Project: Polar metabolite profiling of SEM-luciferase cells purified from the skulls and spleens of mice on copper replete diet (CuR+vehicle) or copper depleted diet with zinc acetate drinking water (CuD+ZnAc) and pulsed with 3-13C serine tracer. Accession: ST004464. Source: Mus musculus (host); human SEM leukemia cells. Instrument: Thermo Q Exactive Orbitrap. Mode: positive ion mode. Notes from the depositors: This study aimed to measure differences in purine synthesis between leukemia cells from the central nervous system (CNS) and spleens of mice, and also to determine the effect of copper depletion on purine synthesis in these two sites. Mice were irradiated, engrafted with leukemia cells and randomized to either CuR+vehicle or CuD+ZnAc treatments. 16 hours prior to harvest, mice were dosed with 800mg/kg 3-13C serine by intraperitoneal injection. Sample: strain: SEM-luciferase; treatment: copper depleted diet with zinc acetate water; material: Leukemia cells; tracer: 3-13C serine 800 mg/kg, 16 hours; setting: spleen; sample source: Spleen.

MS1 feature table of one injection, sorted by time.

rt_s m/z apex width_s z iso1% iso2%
570 209.075 1.2e5 10 - - -
570 387.032 1.1e5 7 - - -
571 366.054 5.0e5 30 1 26 -
571 380.080 1.7e5 14 - - -
571 388.126 1.6e5 23 - - -
571 230.023 1.5e5 29 - - -
571 423.070 1.3e5 10 - - -
572 845.411 1.7e5 43 - - -
572 132.101 1.0e5 19 - - -
572 148.096 8.9e4 14 - - -
572 118.090 8.7e4 19 - - -
573 269.203 1.6e5 65 - - -
573 170.081 1.1e5 28 - - -
573 215.053 1.0e5 5 - - -
575 245.036 1.6e5 8 - - -
575 172.096 9.9e4 16 - - -
575 401.048 9.1e4 17 - - -
576 251.035 1.3e5 12 - - -
576 363.016 1.3e5 19 - - -
576 202.070 1.1e5 21 - - -
576 120.044 1.0e5 14 - - -
576 182.044 9.5e4 8 - - -
576 335.024 8.7e4 14 - - -
577 320.053 1.1e5 13 - - -
577 210.074 1.1e5 131 - - -
577 115.086 1.1e5 14 - - -
577 481.070 1.0e5 15 - - -
577 436.317 9.0e4 13 - - -
577 260.178 8.7e4 7 - - -
578 231.093 4.8e5 16 - - -
578 214.030 4.0e5 16 - - -
578 295.102 4.0e5 7 - - -
578 232.077 3.8e5 31 - - -
578 204.048 3.8e5 14 - - -
578 335.083 1.8e5 51 - - -
578 214.069 1.8e5 29 - - -
578 300.057 1.6e5 15 - - -
578 210.183 1.0e5 10 - - -
579 277.094 5.1e5 20 - - -
579 445.357 5.0e5 194 - - -
579 146.165 3.7e5 61 - - -
579 371.017 2.8e5 13 - - -
579 438.196 2.5e5 114 - - -
579 429.039 2.5e5 25 - - -
579 597.966 2.3e5 31 - - -
579 353.091 2.3e5 45 - - -
579 143.039 1.4e5 21 - - -
579 533.354 1.4e5 90 - - -
579 489.332 1.3e5 56 - - -
579 205.033 1.2e5 19 - - -
579 386.143 1.2e5 139 - - -
579 399.123 1.2e5 8 - - -
579 172.188 9.8e4 290 - - -
579 356.263 9.8e4 34 - - -
579 224.125 9.7e4 30 - - -
579 285.049 9.6e4 6 - - -
579 512.383 9.5e4 14 - - -
579 328.991 9.3e4 12 - - -
580 105.110 1.9e5 45 - - -
580 150.127 1.4e5 125 - - -
580 468.360 1.3e5 49 - - -
580 403.063 1.3e5 9 - - -
580 424.342 1.2e5 45 - - -
580 271.020 1.0e5 7 - - -
580 208.059 1.0e5 84 - - -
580 472.311 9.5e4 43 - - -
580 226.053 8.9e4 12 - - -
580 216.084 8.7e4 24 - - -
580 185.183 8.4e4 43 - - -
581 164.008 5.2e5 23 - - -
581 285.060 1.5e5 16 - - -
581 299.150 1.1e5 87 - - -
584 246.979 1.3e5 10 - - -
584 194.065 9.6e4 7 - - -
585 262.096 5.4e5 14 - - -
585 209.001 5.0e5 16 - - -
585 252.987 2.1e5 15 - - -
585 303.057 1.6e5 10 - - -
585 366.282 1.0e5 82 - - -
585 258.162 9.0e4 17 - - -
585 426.101 8.7e4 22 - - -
585 200.091 7.8e4 13 - - -
586 152.034 9.0e4 93 - - -
586 192.138 7.3e4 6 - - -
587 413.371 1.5e5 184 - - -
587 167.081 1.0e5 175 - - -
587 185.990 9.4e4 15 - - -
587 141.050 9.4e4 13 - - -
587 146.081 9.3e4 35 - - -
587 127.050 8.5e4 14 - - -
587 118.081 8.3e4 17 - - -
588 470.977 1.6e5 56 - - -
590 317.042 1.5e5 12 - - -
591 330.250 9.3e4 131 - - -
591 238.103 6.3e4 10 - - -
593 429.363 1.1e5 149 - - -
593 162.112 9.2e4 62 - - -
593 118.090 8.4e4 6 - - -
593 249.054 7.7e4 12 - - -
594 264.083 1.9e5 33 - - -
594 403.096 1.2e5 24 - - -
594 333.067 1.2e5 14 - - -
594 183.974 1.2e5 23 - - -
594 357.917 1.1e5 10 - - -
594 236.092 1.1e5 29 - - -
594 277.190 8.2e4 34 - - -
594 519.227 7.5e4 14 - - -
594 132.101 7.3e4 13 - - -
594 230.135 7.0e4 9 - - -
594 324.276 6.8e4 8 - - -
594 191.142 6.6e4 12 - - -
595 203.006 2.6e5 27 - - -
595 411.091 1.3e5 40 - - -
595 336.880 9.0e4 14 - - -
595 239.062 7.2e4 7 - - -
595 153.065 6.6e4 16 - - -
597 118.090 9.3e4 14 - - -
597 208.131 7.1e4 7 - - -
598 358.859 1.2e5 17 - - -
598 283.069 8.8e4 45 - - -
599 438.817 1.6e5 12 - - -
599 416.838 1.2e5 7 - - -
599 240.920 1.1e5 19 - - -
599 328.991 9.6e4 7 - - -
599 312.081 7.3e4 12 - - -
599 183.039 7.0e4 10 - - -
599 226.104 6.8e4 10 - - -
600 103.131 5.1e5 161 - - -
600 262.899 2.5e5 24 - - -
600 380.839 1.9e5 30 - - -
600 164.127 1.9e5 56 - - -
600 482.085 1.4e5 19 - - -
600 164.929 1.1e5 27 - - -
600 221.014 1.1e5 33 - - -
600 338.144 8.3e4 10 - - -
600 414.862 7.8e4 7 - - -
600 207.122 7.7e4 10 - - -
600 152.106 7.1e4 19 - - -
601 458.281 2.5e5 201 - - -
601 419.091 1.2e5 57 - - -
601 442.094 1.1e5 28 - - -
601 317.034 9.6e4 33 - - -
601 224.089 8.7e4 28 - - -
601 538.887 8.7e4 26 - - -
601 142.141 8.4e4 23 - - -
602 300.972 1.3e5 16 - - -
602 370.149 1.2e5 155 - - -
602 282.123 9.7e4 119 - - -
602 368.063 7.7e4 15 - - -
602 166.097 7.6e4 28 - - -
602 381.084 7.5e4 10 - - -
602 477.340 6.7e4 12 - - -
604 386.074 2.6e5 22 - - -
604 512.383 9.9e4 85 - - -
604 658.476 9.3e4 22 - - -
604 377.307 9.0e4 23 - - -
604 102.091 8.9e4 17 - - -
604 194.080 8.6e4 9 - - -
604 142.158 8.5e4 22 - - -
604 261.061 7.8e4 21 - - -
604 736.510 7.6e4 6 - - -
604 196.132 7.2e4 15 - - -
604 125.107 7.0e4 10 - - -
605 305.039 2.1e5 35 - - -
605 118.079 9.0e4 80 - - -
605 433.306 8.0e4 20 - - -
606 182.044 8.8e4 42 - - -
606 170.081 8.8e4 110 - - -
606 238.103 7.1e4 15 - - -
607 227.052 2.7e5 19 - - -
607 380.318 1.0e5 141 - - -
607 711.987 9.1e4 17 - - -
607 234.144 8.7e4 48 - - -
607 463.046 8.4e4 13 - - -
607 228.119 7.6e4 9 - - -
607 333.286 7.3e4 20 - - -
608 277.046 1.1e5 20 - - -
608 146.027 8.6e4 5 - - -
608 167.033 8.2e4 47 - - -
608 223.072 7.8e4 8 - - -
609 343.090 1.7e5 37 - - -
609 348.046 9.9e4 17 - - -
609 383.111 8.5e4 14 - - -
609 288.219 7.0e4 12 - - -
609 172.096 6.6e4 5 - - -
609 354.211 6.0e4 13 - - -
611 156.065 8.5e4 97 - - -
612 324.045 2.7e5 13 - - -
612 322.099 9.3e4 13 - - -
612 308.058 8.1e4 19 - - -
612 299.026 7.8e4 12 - - -
612 128.107 6.2e4 8 - - -
613 286.239 5.0e5 366 - - -
613 447.041 4.3e5 14 - - -
613 370.115 3.3e5 21 - - -
613 363.016 1.0e5 21 - - -
613 736.510 8.8e4 12 - - -
613 285.060 6.7e4 12 - - -
614 393.083 3.5e5 22 - - -
614 316.070 1.4e5 16 - - -
614 148.096 9.0e4 54 - - -
614 382.323 8.6e4 207 - - -
614 368.079 6.9e4 9 - - -
614 172.140 6.3e4 13 - - -
614 483.379 6.2e4 9 - - -
615 304.091 1.1e5 19 - - -
615 118.081 9.8e4 28 - - -
615 300.880 8.1e4 20 - - -
615 244.148 7.6e4 14 - - -
615 238.139 7.1e4 27 - - -
615 213.214 7.1e4 40 - - -
616 240.239 7.5e4 26 - - -
616 281.017 7.5e4 10 - - -
616 238.085 7.3e4 23 - - -
616 240.191 7.0e4 20 - - -
616 519.227 6.7e4 10 - - -
616 125.037 6.6e4 21 - - -
616 202.070 6.5e4 10 - - -
618 302.232 3.3e5 347 - - -
618 356.152 8.3e4 20 - - -
618 184.060 7.3e4 21 - - -
618 256.148 7.1e4 34 - - -
618 446.360 7.0e4 7 - - -
618 165.067 6.8e4 23 - - -
618 276.062 6.4e4 7 - - -
618 300.205 6.2e4 10 - - -
619 118.090 8.9e4 28 - - -
619 114.115 8.7e4 24 - - -
619 210.183 8.4e4 41 - - -
619 192.138 8.3e4 28 - - -
619 208.095 8.0e4 24 - - -
620 372.933 1.5e5 30 - - -
620 399.373 8.2e4 77 - - -
620 172.096 7.3e4 17 - - -
620 337.315 6.1e4 8 - - -
621 301.042 2.0e5 31 - - -
621 287.030 1.4e5 38 - - -
621 259.037 1.4e5 23 - - -
621 141.050 8.8e4 38 - - -
621 383.099 8.0e4 17 - - -
621 171.076 6.7e4 10 - - -
622 327.018 1.1e5 15 - - -
622 249.054 9.4e4 9 - - -
622 241.062 7.7e4 10 - - -
626 226.053 2.1e5 14 - - -
626 219.047 1.2e5 8 - - -
626 200.040 1.1e5 10 - - -
626 267.076 9.0e4 49 - - -
626 154.122 6.6e4 15 - - -
627 333.031 3.6e5 61 - - -
627 268.959 1.6e5 24 - - -
627 446.993 1.3e5 9 - - -
627 468.972 1.1e5 8 - - -
627 132.101 8.7e4 66 - - -
627 285.196 7.2e4 29 - - -
628 363.076 3.6e5 65 - - -
628 482.968 2.9e5 24 - - -
628 403.063 2.0e5 43 - - -
628 378.084 2.0e5 56 - - -
628 350.055 1.8e5 59 - - -
628 355.011 1.8e5 48 - - -
628 246.979 1.6e5 27 - - -
628 335.045 1.5e5 16 - - -
628 442.038 1.1e5 9 - - -
628 274.967 1.1e5 40 - - -
628 196.982 9.9e4 15 - - -
628 414.929 9.8e4 26 - - -
628 222.146 9.5e4 61 - - -
628 431.055 9.0e4 16 - - -
628 258.162 8.0e4 45 - - -
628 345.026 7.9e4 7 - - -
628 236.092 7.9e4 12 - - -
628 258.053 7.9e4 9 - - -
628 324.115 7.8e4 23 - - -
628 142.158 7.7e4 314 - - -
628 185.164 7.1e4 15 - - -
628 216.156 7.0e4 17 - - -
629 404.987 4.8e5 19 - - -
629 584.055 3.7e5 13 - - -
629 165.050 1.6e5 19 - - -
629 489.056 1.6e5 41 - - -
629 589.010 1.5e5 12 - - -
629 709.485 1.2e5 143 - - -
629 162.997 1.0e5 15 - - -
629 244.148 9.1e4 15 - - -
629 228.119 9.0e4 171 - - -
629 183.039 8.4e4 48 - - -
629 356.263 8.1e4 109 - - -
629 142.049 7.2e4 16 - - -
629 393.271 7.1e4 13 - - -
629 324.276 6.7e4 7 - - -
630 73.076 9.1e4 16 - - -
630 153.090 7.1e4 22 - - -
631 284.187 9.1e4 133 - - -
631 253.026 9.0e4 9 - - -
631 760.553 7.9e4 24 - - -
631 162.091 7.0e4 10 - - -
633 261.053 1.1e5 24 - - -
633 381.084 9.9e4 62 - - -
633 231.093 8.4e4 21 - - -
633 224.089 8.0e4 38 - - -
633 238.176 6.3e4 12 - - -
634 89.115 2.5e5 118 - - -
634 422.013 2.0e5 23 - - -
634 287.243 1.2e5 13 - - -
634 134.117 1.0e5 48 - - -
634 288.218 7.9e4 24 - - -
634 163.111 5.4e4 7 - - -
635 477.340 8.8e4 25 - - -
636 381.063 1.7e5 26 - - -
636 345.065 9.8e4 57 - - -
636 152.106 7.6e4 100 - - -
636 415.367 7.2e4 10 - - -
637 737.962 1.7e5 18 - - -
637 166.097 6.6e4 10 - - -
637 296.086 6.4e4 7 - - -
640 551.919 2.0e5 19 - - -
640 627.915 1.8e5 16 - - -
640 387.015 1.2e5 23 - - -
640 283.069 7.6e4 29 - - -
641 588.976 3.4e5 19 1 32 19
641 395.978 2.3e5 20 - - -
641 364.049 1.2e5 16 - - -
641 383.063 8.4e4 21 - - -
641 185.091 8.3e4 16 - - -
641 188.211 7.8e4 33 - - -
641 445.310 7.4e4 16 - - -
641 230.135 7.4e4 8 - - -
641 309.215 7.3e4 65 - - -
641 161.164 6.0e4 8 - - -
642 191.142 7.5e4 25 - - -
644 428.012 2.7e5 21 - - -
644 572.963 1.7e5 19 - - -
644 463.045 1.3e5 19 - - -
644 199.032 9.7e4 9 - - -
644 475.040 8.8e4 13 - - -
644 464.345 6.8e4 14 - - -
644 301.273 6.8e4 16 - - -
644 546.965 6.6e4 8 - - -
645 184.132 8.7e4 119 - - -
645 118.082 7.5e4 9 - - -
645 245.060 7.1e4 9 - - -
645 212.126 7.0e4 20 - - -
645 177.050 6.7e4 5 - - -
647 285.196 6.1e4 15 - - -
648 254.205 7.0e4 9 - - -
649 119.085 1.6e5 19 - - -
649 189.195 1.2e5 128 - - -
649 489.332 9.6e4 96 - - -
649 213.214 9.1e4 269 - - -
649 163.111 8.5e4 67 - - -
649 430.267 7.0e4 36 - - -
649 256.148 6.7e4 20 - - -
650 205.080 2.5e5 12 - - -
650 249.066 2.4e5 13 - - -
650 386.074 2.1e5 19 - - -
650 484.100 1.9e5 22 - - -
650 444.283 1.8e5 226 - - -
650 243.044 1.3e5 14 - - -
650 105.110 1.1e5 34 - - -
650 472.311 1.1e5 161 - - -
650 470.085 1.0e5 18 - - -
650 329.034 9.7e4 22 - - -
650 463.063 9.5e4 8 - - -
650 178.158 8.0e4 60 - - -
650 446.360 7.4e4 40 - - -
650 844.408 7.2e4 13 - - -
650 271.219 6.9e4 44 - - -
650 174.112 6.1e4 13 - - -
650 196.132 6.1e4 12 - - -
651 388.126 1.4e5 13 - - -
651 142.141 9.9e4 113 - - -
651 316.070 9.8e4 35 - - -
652 381.024 1.5e5 16 - - -
652 172.096 7.8e4 65 - - -
652 173.132 6.7e4 15 - - -
652 316.210 6.6e4 28 - - -
654 307.054 4.2e5 16 1 20 -
654 118.090 8.8e4 22 - - -
654 324.079 8.8e4 16 - - -
654 154.122 7.4e4 9 - - -
654 144.101 5.9e4 37 - - -
655 143.081 6.3e4 13 - - -
655 128.106 6.2e4 12 - - -
656 736.510 8.4e4 77 - - -
656 121.028 4.9e4 7 - - -
658 597.966 8.8e4 20 - - -
658 207.122 7.8e4 13 - - -
658 196.982 6.5e4 11 - - -
659 201.232 5.6e4 15 - - -
659 238.139 5.5e4 8 - - -
661 459.390 7.5e4 11 - - -
661 155.045 6.7e4 6 - - -
661 377.307 6.0e4 13 - - -
661 397.376 5.3e4 7 - - -
662 442.074 8.0e4 18 - - -
662 163.147 7.0e4 27 - - -
663 382.111 1.5e5 134 - - -
663 277.093 1.4e5 14 - - -
663 415.251 8.5e4 48 - - -
